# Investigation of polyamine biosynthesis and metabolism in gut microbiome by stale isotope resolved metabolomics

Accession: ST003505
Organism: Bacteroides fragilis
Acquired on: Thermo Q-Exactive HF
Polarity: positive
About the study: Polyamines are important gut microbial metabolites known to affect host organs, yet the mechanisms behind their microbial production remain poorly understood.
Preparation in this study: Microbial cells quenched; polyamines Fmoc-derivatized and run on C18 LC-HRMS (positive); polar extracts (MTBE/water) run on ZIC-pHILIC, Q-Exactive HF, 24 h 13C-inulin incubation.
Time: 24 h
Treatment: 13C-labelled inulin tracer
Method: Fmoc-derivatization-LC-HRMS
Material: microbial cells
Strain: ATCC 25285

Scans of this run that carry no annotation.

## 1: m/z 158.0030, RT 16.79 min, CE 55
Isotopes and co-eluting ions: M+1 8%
- high [above 50% of base peak]: 97.008, 125.003
- mid [10-50%]: 78.998, 106.992, 120.024
- low [below 10%]: 56.966, 74.938, 92.949, 115.965, 130.008, 148.019

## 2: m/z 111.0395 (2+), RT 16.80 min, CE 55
- high [above 50% of base peak]: 68.953, 70.066, 86.993, 96.532, 208.319
- mid [10-50%]: 56.706, 58.056, 65.126, 65.265, 70.707, 92.811, 100.025, 124.898, 153.978

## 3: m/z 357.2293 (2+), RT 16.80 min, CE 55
- high [above 50% of base peak]: 56.966, 84.960, 178.078, 179.086
- mid [10-50%]: 57.071, 81.071, 84.081, 95.086, 145.050, 158.928, 176.939, 202.108, 285.174, 303.185

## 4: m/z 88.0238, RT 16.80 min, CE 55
- high [above 50% of base peak]: 60.958, 70.066
- mid [10-50%]: 66.952, 67.953, 75.945

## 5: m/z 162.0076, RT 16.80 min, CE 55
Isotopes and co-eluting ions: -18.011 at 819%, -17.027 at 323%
- high [above 50% of base peak]: 138.034
- mid [10-50%]: 80.932, 84.960, 121.958, 135.044, 140.030
- low [below 10%]: 95.049, 97.008, 98.942, 102.971, 120.024, 133.029, 139.968, 152.965

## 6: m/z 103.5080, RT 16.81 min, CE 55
- high [above 50% of base peak]: 62.930
- mid [10-50%]: 63.929, 72.002, 97.008
- low [below 10%]: 61.093

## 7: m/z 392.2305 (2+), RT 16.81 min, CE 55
- high [above 50% of base peak]: 147.117, 149.024, 305.046
- mid [10-50%]: 57.071, 84.960, 179.086, 248.984, 287.036, 328.063, 567.276
- low [below 10%]: 84.081, 306.051, 310.052, 475.193

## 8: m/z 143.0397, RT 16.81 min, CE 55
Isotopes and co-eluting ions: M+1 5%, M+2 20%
- high [above 50% of base peak]: 84.960
- mid [10-50%]: 102.971, 138.034
- low [below 10%]: 56.966, 71.953, 78.998, 97.008, 97.992, 116.002, 116.972, 118.968, 120.024, 125.986, 134.013

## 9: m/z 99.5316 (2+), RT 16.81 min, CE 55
- high [above 50% of base peak]: 58.030, 69.034
- mid [10-50%]: 54.349, 56.846, 56.966, 63.389, 67.811, 71.240, 74.240, 77.589, 80.722, 116.973, 121.075, 121.313

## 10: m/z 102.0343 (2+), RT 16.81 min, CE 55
- high [above 50% of base peak]: 97.008
- mid [10-50%]: 60.987, 78.998, 120.024
- low [below 10%]: 52.786, 65.396, 65.934, 68.435, 68.494, 68.577, 71.528, 105.411, 152.226, 162.407

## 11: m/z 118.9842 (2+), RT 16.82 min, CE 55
- high [above 50% of base peak]: 58.066, 59.074
- mid [10-50%]: 91.055, 138.034, 207.249
- low [below 10%]: 60.077, 65.939, 68.664, 68.953, 76.934, 84.960, 88.381, 94.944, 169.621

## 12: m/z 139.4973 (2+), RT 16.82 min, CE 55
- high [above 50% of base peak]: 116.972
- mid [10-50%]: 56.966, 57.936, 98.962, 98.976, 116.986, 203.815
- low [below 10%]: 65.864, 65.943, 71.420, 74.393, 125.211, 134.996, 174.985

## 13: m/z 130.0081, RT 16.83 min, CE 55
- high [above 50% of base peak]: 97.008
- mid [10-50%]: 78.998, 80.932, 88.953, 120.024
- low [below 10%]: 60.987, 68.953, 88.113, 98.943, 102.014, 106.964, 121.958

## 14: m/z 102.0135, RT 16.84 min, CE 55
- high [above 50% of base peak]: 97.008
- mid [10-50%]: 60.987, 78.998
- low [below 10%]: 102.013

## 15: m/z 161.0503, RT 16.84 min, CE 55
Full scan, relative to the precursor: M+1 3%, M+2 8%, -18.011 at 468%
- high [above 50% of base peak]: 138.034
- mid [10-50%]: 161.050
- low [below 10%]: 78.998, 84.960, 97.008, 118.045, 120.024, 136.055

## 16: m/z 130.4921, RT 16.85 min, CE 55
- high [above 50% of base peak]: 97.008
- mid [10-50%]: 78.998, 80.932, 120.024
- low [below 10%]: 60.987, 63.929, 68.953, 88.113, 88.953, 98.942, 102.014, 121.958

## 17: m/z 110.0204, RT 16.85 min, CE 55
- high [above 50% of base peak]: 68.953
- mid [10-50%]: 86.993, 100.025, 105.004
- low [below 10%]: 67.936, 67.953, 68.983, 82.014, 106.004, 106.977

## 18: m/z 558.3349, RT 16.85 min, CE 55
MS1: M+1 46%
- high [above 50% of base peak]: 60.927, 84.960, 179.086, 207.885, 304.876, 361.683, 396.214

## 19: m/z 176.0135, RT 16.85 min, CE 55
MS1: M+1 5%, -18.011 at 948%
- high [above 50% of base peak]: 84.928, 125.954, 138.034, 152.965
- mid [10-50%]: 67.925, 83.930, 97.008, 102.938, 111.938, 125.003, 134.954, 143.964, 148.019, 166.029

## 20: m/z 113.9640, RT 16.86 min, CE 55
- high [above 50% of base peak]: 72.938
- mid [10-50%]: 90.948, 113.964
- low [below 10%]: 55.935, 56.966, 60.890, 60.983, 65.884, 69.071, 96.081, 97.008, 108.959

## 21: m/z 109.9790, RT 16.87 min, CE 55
- high [above 50% of base peak]: 68.953
- mid [10-50%]: 86.993, 105.004
- low [below 10%]: 67.953, 68.983, 100.025

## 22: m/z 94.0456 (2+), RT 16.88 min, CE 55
- high [above 50% of base peak]: 91.002, 121.958, 130.958, 148.969
- mid [10-50%]: 71.030, 80.932, 92.000, 102.510, 123.955, 132.955, 150.966, 171.985
- low [below 10%]: 81.997, 100.007

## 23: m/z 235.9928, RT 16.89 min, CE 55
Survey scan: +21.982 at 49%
- high [above 50% of base peak]: 192.003
- mid [10-50%]: 56.966, 84.960, 148.013, 156.958, 164.008, 174.969, 194.966, 210.014, 212.948, 235.993
- low [below 10%]: 102.971, 166.972, 230.958

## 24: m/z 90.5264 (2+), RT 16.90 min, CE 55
- high [above 50% of base peak]: 68.953
- mid [10-50%]: 52.653, 56.966, 84.592, 87.005, 113.964, 115.965, 131.974, 159.038
- low [below 10%]: 65.650, 65.754, 71.338, 72.938, 88.179

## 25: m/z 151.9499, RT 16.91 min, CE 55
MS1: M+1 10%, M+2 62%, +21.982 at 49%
- high [above 50% of base peak]: 68.953, 107.960
- mid [10-50%]: 86.993, 100.025, 105.004, 118.035, 118.984, 120.024, 128.020
- low [below 10%]: 68.983, 82.014, 84.945, 106.004, 127.990

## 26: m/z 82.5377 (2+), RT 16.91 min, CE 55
- high [above 50% of base peak]: 56.966
- mid [10-50%]: 67.511, 71.030
- low [below 10%]: 58.505, 60.958, 76.516, 80.035, 80.932, 82.538, 100.025, 118.035, 121.958, 130.958, 158.426

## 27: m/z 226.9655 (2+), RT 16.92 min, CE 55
- high [above 50% of base peak]: 84.960, 176.014, 204.009, 204.927
- mid [10-50%]: 97.008, 134.097, 160.018, 192.911, 194.024, 198.955, 207.788, 210.922, 216.966, 222.019

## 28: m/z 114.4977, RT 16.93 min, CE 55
- high [above 50% of base peak]: 72.938
- mid [10-50%]: 90.948
- low [below 10%]: 69.071, 97.008, 108.959

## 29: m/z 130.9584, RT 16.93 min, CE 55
- high [above 50% of base peak]: 97.008
- mid [10-50%]: 78.998, 80.932, 120.024
- low [below 10%]: 60.987, 63.930, 68.953, 71.930, 88.113, 98.942, 99.004, 102.014, 121.958, 122.020

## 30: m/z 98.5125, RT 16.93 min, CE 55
- high [above 50% of base peak]: 56.966
- mid [10-50%]: 68.953
- low [below 10%]: 56.943, 57.936, 72.938

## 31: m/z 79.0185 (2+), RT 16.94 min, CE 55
- high [above 50% of base peak]: 56.966, 97.008
- mid [10-50%]: 67.511, 76.516, 85.521, 120.024
- low [below 10%]: 60.045, 60.987, 71.459, 79.022, 88.024, 90.948, 95.050, 113.964

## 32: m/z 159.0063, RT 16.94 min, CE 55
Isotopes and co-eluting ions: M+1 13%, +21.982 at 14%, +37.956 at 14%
- high [above 50% of base peak]: 97.008
- mid [10-50%]: 78.998, 106.992, 120.024, 125.003
- low [below 10%]: 102.014, 130.008, 148.019

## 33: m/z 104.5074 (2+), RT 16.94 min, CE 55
- high [above 50% of base peak]: 62.930, 97.008
- mid [10-50%]: 60.987, 78.998, 120.024, 121.967, 122.020
- low [below 10%]: 63.929, 90.532, 90.674, 99.004, 99.537, 145.035, 209.388

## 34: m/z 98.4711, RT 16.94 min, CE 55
- high [above 50% of base peak]: 56.966
- mid [10-50%]: 68.953
- low [below 10%]: 56.943, 57.936, 72.938

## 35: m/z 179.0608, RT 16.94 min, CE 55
- high [above 50% of base peak]: 174.985
- mid [10-50%]: 179.061
- low [below 10%]: 84.960, 138.034, 150.907, 151.908, 152.982, 156.975, 156.986, 166.971

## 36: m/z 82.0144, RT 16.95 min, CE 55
- high [above 50% of base peak]: 56.966
- low [below 10%]: 71.030, 79.019, 80.035

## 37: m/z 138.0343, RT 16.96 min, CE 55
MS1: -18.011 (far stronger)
- high [above 50% of base peak]: 55.935, 56.966, 84.960, 130.986
- mid [10-50%]: 58.000, 68.953, 74.097, 116.972, 124.986, 128.951, 138.034

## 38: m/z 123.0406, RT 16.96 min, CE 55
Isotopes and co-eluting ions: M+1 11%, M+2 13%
- high [above 50% of base peak]: 82.929
- mid [10-50%]: 72.938, 95.050, 100.025, 100.939, 118.035
- low [below 10%]: 65.926, 80.932, 81.071, 82.014, 90.948, 113.964, 118.950, 123.040

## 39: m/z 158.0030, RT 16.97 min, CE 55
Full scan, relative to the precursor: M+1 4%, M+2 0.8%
- high [above 50% of base peak]: 97.008, 125.003
- mid [10-50%]: 78.998, 106.992
- low [below 10%]: 60.987, 120.024, 130.008, 148.019

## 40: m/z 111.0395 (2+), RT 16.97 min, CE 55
- high [above 50% of base peak]: 68.953
- mid [10-50%]: 65.804, 70.943, 74.392, 86.993, 87.994, 96.531, 100.025, 101.026, 105.004, 105.537, 208.315
- low [below 10%]: 68.983, 179.299

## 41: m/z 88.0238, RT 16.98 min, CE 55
- high [above 50% of base peak]: 66.952, 67.952
- mid [10-50%]: 70.066, 88.022

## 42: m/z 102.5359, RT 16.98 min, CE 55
- high [above 50% of base peak]: 97.008
- mid [10-50%]: 60.987, 78.998

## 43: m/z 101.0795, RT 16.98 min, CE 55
- high [above 50% of base peak]: 97.008
- mid [10-50%]: 60.987, 78.998
- low [below 10%]: 58.030, 69.034, 101.080

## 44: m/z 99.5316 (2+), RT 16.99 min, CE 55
- high [above 50% of base peak]: 58.030, 69.034
- mid [10-50%]: 57.936, 65.814, 65.862, 65.864, 65.981, 68.953, 71.351, 74.351, 77.565, 82.066, 107.050, 139.341

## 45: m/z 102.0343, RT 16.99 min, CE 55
- high [above 50% of base peak]: 97.008
- mid [10-50%]: 60.987, 78.998

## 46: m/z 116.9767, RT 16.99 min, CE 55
- high [above 50% of base peak]: 97.008
- mid [10-50%]: 78.998
- low [below 10%]: 58.066, 59.074, 60.987, 74.938

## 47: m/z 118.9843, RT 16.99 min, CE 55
- high [above 50% of base peak]: 58.066, 59.074, 97.008
- mid [10-50%]: 68.953, 78.998, 91.055
- low [below 10%]: 60.077, 60.923, 76.934

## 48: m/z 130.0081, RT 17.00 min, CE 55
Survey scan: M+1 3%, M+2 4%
- high [above 50% of base peak]: 97.008
- mid [10-50%]: 78.998, 120.024
- low [below 10%]: 60.987, 80.932, 102.014

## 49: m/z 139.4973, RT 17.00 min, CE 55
- high [above 50% of base peak]: 57.936, 98.898, 116.972

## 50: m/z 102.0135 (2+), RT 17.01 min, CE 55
- high [above 50% of base peak]: 97.008
- mid [10-50%]: 60.987, 78.998, 120.024
- low [below 10%]: 102.014

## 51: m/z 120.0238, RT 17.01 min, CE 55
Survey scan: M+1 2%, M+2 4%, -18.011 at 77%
- high [above 50% of base peak]: 97.008, 120.024
- mid [10-50%]: 65.922, 91.055, 106.902, 109.846

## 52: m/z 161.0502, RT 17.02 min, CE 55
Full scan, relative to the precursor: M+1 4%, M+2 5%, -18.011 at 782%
- high [above 50% of base peak]: 138.034
- low [below 10%]: 78.998, 97.008, 120.024, 136.055, 161.050

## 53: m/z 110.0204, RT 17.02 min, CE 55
- high [above 50% of base peak]: 68.953
- mid [10-50%]: 105.004
- low [below 10%]: 67.953, 68.983, 86.993, 100.025

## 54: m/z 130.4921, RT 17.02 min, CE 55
- high [above 50% of base peak]: 97.008
- mid [10-50%]: 78.998, 120.024
- low [below 10%]: 60.987, 80.932, 102.013

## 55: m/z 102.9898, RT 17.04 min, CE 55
- high [above 50% of base peak]: 97.008
- mid [10-50%]: 60.987, 78.998

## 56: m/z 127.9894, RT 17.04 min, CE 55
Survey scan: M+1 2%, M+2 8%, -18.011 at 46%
- high [above 50% of base peak]: 118.035
- mid [10-50%]: 55.063, 55.935, 65.943, 78.962, 84.960, 85.051, 85.964, 86.956, 124.019

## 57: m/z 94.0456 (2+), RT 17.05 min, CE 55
- high [above 50% of base peak]: 91.002, 121.958, 130.959, 148.969
- mid [10-50%]: 80.932, 92.000, 102.510, 123.955, 132.955, 150.966, 171.985
- low [below 10%]: 71.030, 139.969, 166.980

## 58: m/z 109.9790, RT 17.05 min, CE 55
- high [above 50% of base peak]: 68.953
- low [below 10%]: 67.952, 68.983, 86.993, 100.025, 105.004

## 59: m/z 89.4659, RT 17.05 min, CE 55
- high [above 50% of base peak]: 68.953
- mid [10-50%]: 87.005
- low [below 10%]: 56.966, 60.958, 67.952, 72.938

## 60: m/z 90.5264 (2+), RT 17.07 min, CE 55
- high [above 50% of base peak]: 68.953, 113.964
- mid [10-50%]: 56.966, 115.965, 131.975
- low [below 10%]: 65.618, 72.938, 76.516, 84.554, 87.004, 111.635, 116.972, 133.975, 167.283

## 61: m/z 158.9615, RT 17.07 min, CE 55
- high [above 50% of base peak]: 97.008
- mid [10-50%]: 78.998, 106.992, 125.003
- low [below 10%]: 60.987, 120.024, 130.008, 148.018

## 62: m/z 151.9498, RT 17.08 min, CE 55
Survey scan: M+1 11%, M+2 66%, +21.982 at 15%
- high [above 50% of base peak]: 68.953, 107.960
- mid [10-50%]: 84.945, 86.993, 100.025, 105.004, 118.984, 128.020
- low [below 10%]: 68.983, 82.015, 84.960, 100.939, 118.035, 127.990

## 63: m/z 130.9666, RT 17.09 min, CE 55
- high [above 50% of base peak]: 97.008
- mid [10-50%]: 78.998, 120.024
- low [below 10%]: 60.987, 71.930, 72.938, 80.932, 88.113, 89.941, 99.004, 102.013, 107.951, 122.019, 125.961

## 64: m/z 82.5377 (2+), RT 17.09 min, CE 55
- high [above 50% of base peak]: 56.966, 71.030
- mid [10-50%]: 67.511, 76.516, 80.035, 100.025, 121.958, 130.958, 148.969
- low [below 10%]: 55.055, 58.505, 79.019, 80.932, 82.538

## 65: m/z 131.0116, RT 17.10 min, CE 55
- high [above 50% of base peak]: 97.008
- mid [10-50%]: 78.998, 120.024
- low [below 10%]: 60.987, 71.930, 80.932, 88.113, 89.940, 99.004, 102.014, 107.951, 121.958, 122.020, 125.961

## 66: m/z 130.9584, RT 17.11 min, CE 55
- high [above 50% of base peak]: 97.008
- mid [10-50%]: 78.998, 120.024
- low [below 10%]: 60.987, 71.930, 80.932, 99.004, 102.014, 107.951, 122.020, 125.961

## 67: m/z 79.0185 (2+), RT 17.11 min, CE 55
- high [above 50% of base peak]: 97.008
- mid [10-50%]: 56.966, 120.024
- low [below 10%]: 60.987, 67.511, 72.938, 76.516, 85.521, 90.949, 95.050, 102.014, 113.964, 131.975

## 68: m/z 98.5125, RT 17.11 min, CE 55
- high [above 50% of base peak]: 56.966
- mid [10-50%]: 56.943, 68.953, 72.938
- low [below 10%]: 51.078, 55.935, 66.941, 70.102, 71.097, 80.112, 87.005, 90.948

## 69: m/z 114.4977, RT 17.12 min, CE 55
- high [above 50% of base peak]: 72.938
- mid [10-50%]: 90.948
- low [below 10%]: 97.008, 108.959

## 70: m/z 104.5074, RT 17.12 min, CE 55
- high [above 50% of base peak]: 62.930, 97.008
- mid [10-50%]: 60.987, 78.998
- low [below 10%]: 63.929, 99.004, 99.012

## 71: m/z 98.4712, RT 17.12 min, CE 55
- high [above 50% of base peak]: 56.966
- mid [10-50%]: 56.943, 68.953, 72.938
- low [below 10%]: 57.936, 71.998, 87.005, 90.948

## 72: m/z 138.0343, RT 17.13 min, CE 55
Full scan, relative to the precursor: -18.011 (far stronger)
- high [above 50% of base peak]: 55.935, 128.951, 130.987
- mid [10-50%]: 56.966, 57.936, 69.034, 69.917, 84.960, 93.071, 95.086, 132.959, 138.035

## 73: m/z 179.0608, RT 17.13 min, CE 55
- high [above 50% of base peak]: 174.985
- mid [10-50%]: 179.061
- low [below 10%]: 150.907, 151.908, 156.975, 156.987, 160.055, 166.972

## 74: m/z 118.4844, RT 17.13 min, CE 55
- high [above 50% of base peak]: 58.066, 59.074
- mid [10-50%]: 68.953, 76.934, 91.055, 97.008
- low [below 10%]: 60.966, 61.017, 61.019, 65.898, 67.952, 78.998, 81.006, 94.944

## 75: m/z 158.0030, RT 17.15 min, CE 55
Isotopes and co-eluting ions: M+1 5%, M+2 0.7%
- high [above 50% of base peak]: 97.008, 125.003
- mid [10-50%]: 78.998, 106.992
- low [below 10%]: 60.987, 120.024, 130.008, 148.019

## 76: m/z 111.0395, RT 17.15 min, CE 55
- high [above 50% of base peak]: 68.953
- mid [10-50%]: 70.943, 88.953, 105.004
- low [below 10%]: 56.975, 61.082, 86.993, 92.982, 100.025, 106.004, 107.001

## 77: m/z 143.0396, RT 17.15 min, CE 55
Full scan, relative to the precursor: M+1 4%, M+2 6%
- high [above 50% of base peak]: 97.008, 120.024, 138.034
- mid [10-50%]: 60.987, 65.890, 77.042, 78.998, 80.979, 102.013

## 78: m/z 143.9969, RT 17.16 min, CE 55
- high [above 50% of base peak]: 84.960, 97.008, 120.024, 138.035
- mid [10-50%]: 50.896, 54.955, 55.899, 60.940, 60.982, 60.984, 62.930, 78.998, 121.966, 122.020

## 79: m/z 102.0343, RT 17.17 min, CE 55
- high [above 50% of base peak]: 97.008
- mid [10-50%]: 60.987, 78.998

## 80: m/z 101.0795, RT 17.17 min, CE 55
- high [above 50% of base peak]: 97.008
- mid [10-50%]: 60.987, 78.998
- low [below 10%]: 58.030, 69.034, 101.080

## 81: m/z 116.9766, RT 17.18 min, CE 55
- high [above 50% of base peak]: 97.008
- mid [10-50%]: 78.998
- low [below 10%]: 58.066, 59.074, 74.938

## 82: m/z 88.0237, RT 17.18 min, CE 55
- high [above 50% of base peak]: 66.952, 67.952
- mid [10-50%]: 68.953, 70.066, 70.943, 78.998, 88.022

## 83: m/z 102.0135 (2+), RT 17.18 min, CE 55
- high [above 50% of base peak]: 97.008
- mid [10-50%]: 60.987, 78.998, 120.024
- low [below 10%]: 102.014

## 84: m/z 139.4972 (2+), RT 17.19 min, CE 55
- high [above 50% of base peak]: 98.898, 174.985
- mid [10-50%]: 57.936, 111.969, 116.972, 156.975, 157.935
- low [below 10%]: 54.948, 70.943, 116.967, 155.900, 156.987, 198.001, 206.643

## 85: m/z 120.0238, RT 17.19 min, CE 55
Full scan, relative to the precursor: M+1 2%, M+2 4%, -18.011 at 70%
- high [above 50% of base peak]: 97.008, 120.024
- mid [10-50%]: 71.098, 71.964, 80.905, 91.055, 101.887

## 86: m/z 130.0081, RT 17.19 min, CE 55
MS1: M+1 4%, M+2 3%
- high [above 50% of base peak]: 97.008
- mid [10-50%]: 78.998, 120.024
- low [below 10%]: 60.987, 102.013

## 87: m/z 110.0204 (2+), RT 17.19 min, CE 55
- high [above 50% of base peak]: 68.953
- mid [10-50%]: 68.453, 105.004, 107.476, 116.482
- low [below 10%]: 67.936, 67.953, 86.993, 98.471, 100.025, 106.977, 127.989, 154.908, 208.629

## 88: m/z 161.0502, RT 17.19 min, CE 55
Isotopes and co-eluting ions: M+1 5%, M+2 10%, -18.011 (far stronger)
- high [above 50% of base peak]: 138.034
- mid [10-50%]: 161.050
- low [below 10%]: 78.998, 97.008, 120.024, 136.055

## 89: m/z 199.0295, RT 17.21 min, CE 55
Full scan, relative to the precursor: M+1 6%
- high [above 50% of base peak]: 97.008, 106.992, 125.003, 174.985
- mid [10-50%]: 78.998, 148.019, 176.013
- low [below 10%]: 120.024, 121.008, 130.008, 155.900, 156.975, 175.985, 176.981

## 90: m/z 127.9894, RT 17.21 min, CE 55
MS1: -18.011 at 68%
- high [above 50% of base peak]: 118.035, 124.019
- mid [10-50%]: 53.069, 55.935, 64.898, 84.960

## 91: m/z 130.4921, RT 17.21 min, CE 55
- high [above 50% of base peak]: 97.008
- mid [10-50%]: 78.998, 120.024
- low [below 10%]: 60.987, 102.014
